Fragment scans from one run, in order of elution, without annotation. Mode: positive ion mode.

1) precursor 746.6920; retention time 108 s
65.0083  16, 78.0748  16, 122.9245  599, 175.9433  17, 190.9117  284, 206.8856  607, 233.1927  19, 258.8991  125, 262.9258  19, 274.8728  999, 290.8464  393, 342.8598  39, 358.8344  80, 375.0216  20, 410.8454  22, 426.8209  67, 514.7804  20

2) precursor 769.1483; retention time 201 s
55.9569  48, 82.9442  63, 197.7871  52, 201.0065  70, 219.0171  219, 237.0276  98, 271.3064  63, 271.3321  71, 339.0375  63, 363.0391  72, 381.0477  849, 399.0594  999, 427.0554  360, 561.0916  180, 746.5723  89

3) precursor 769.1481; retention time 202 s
60.0858  36, 151.0782  43, 161.0123  54, 201.0068  61, 219.0174  204, 237.0279  135, 247.0132  61, 265.0235  56, 297.0272  77, 321.0266  49, 323.0470  47, 381.0485  834, 399.0588  999, 427.0539  327, 540.6209  42, 561.0915  215

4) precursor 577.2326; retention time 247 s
52.0526  216, 98.0595  233, 132.1028  225, 207.8248  274, 287.0546  999, 294.8015  254, 334.3884  417, 411.3536  247, 415.1339  869, 492.4746  286

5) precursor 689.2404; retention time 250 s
65.9864  55, 82.9365  65, 87.9727  54, 110.0790  56, 125.9594  63, 140.9420  66, 205.0468  760, 233.2462  68, 237.9453  61, 279.0825  103, 334.3577  111, 334.3933  141, 415.1353  153, 429.1505  148, 434.4573  67, 527.1144  676, 689.2488  999

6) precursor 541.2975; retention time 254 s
190.0941  5, 219.1012  150, 220.1046  152, 541.2973  999

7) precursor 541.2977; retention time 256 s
82.9552  16, 84.9251  14, 85.0287  13, 114.8707  13, 189.0908  30, 190.0929  15, 201.0772  17, 219.1011  493, 220.1046  545, 307.0509  14, 317.0634  16, 332.1597  24, 334.3102  21, 334.3442  25, 334.3875  42, 379.0609  30, 406.4179  14, 520.8281  15, 541.2974  999

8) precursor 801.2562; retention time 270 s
79.0590  46, 79.9894  50, 82.9512  45, 171.2214  48, 205.0465  58, 206.2345  62, 215.2178  48, 278.2979  54, 334.3629  116, 334.3994  75, 351.9294  55, 411.4955  53, 463.1569  170, 527.1510  168, 541.1664  198, 550.1249  56, 746.5602  99, 780.0361  61, 801.2549  999

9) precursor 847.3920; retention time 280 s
138.8668  58, 282.9516  73, 365.1057  651, 436.2599  59, 505.2768  999, 518.1210  68, 716.2008  73, 734.9673  71, 847.3932  882

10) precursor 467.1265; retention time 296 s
95.0857  27, 119.8549  15, 132.8713  13, 152.9676  14, 160.0667  14, 197.1302  15, 219.0164  22, 237.0283  29, 290.0732  15, 323.0793  999, 334.3907  29, 341.0900  493, 365.0901  609, 383.0989  101, 407.1004  149, 413.2820  15, 431.2938  29, 445.9225  17, 449.3060  56, 467.1302  393

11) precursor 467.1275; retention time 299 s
98.9762  36, 158.9961  54, 177.0067  54, 185.0116  86, 201.0067  80, 203.0224  66, 213.0072  118, 219.0175  76, 221.0484  157, 231.0171  91, 233.0489  40, 237.0280  36, 239.0590  40, 243.0170  86, 261.0279  128, 263.0591  49, 275.0591  91, 341.0903  160, 383.1005  999, 407.1006  534, 423.1317  320, 467.1301  986

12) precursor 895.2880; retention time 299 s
67.9148  25, 213.0060  23, 221.0485  41, 257.8147  23, 275.0599  33, 334.4112  39, 341.0896  48, 383.1004  999, 407.1004  264, 423.1322  301, 467.1217  590, 467.1878  32, 471.0997  26, 707.3164  29, 733.2178  29, 754.4245  30

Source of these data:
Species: Actaea racemosa
Acquired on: Orbitrap Fusion
Material: flower
Setting: botanical garden, adult live plants
Project: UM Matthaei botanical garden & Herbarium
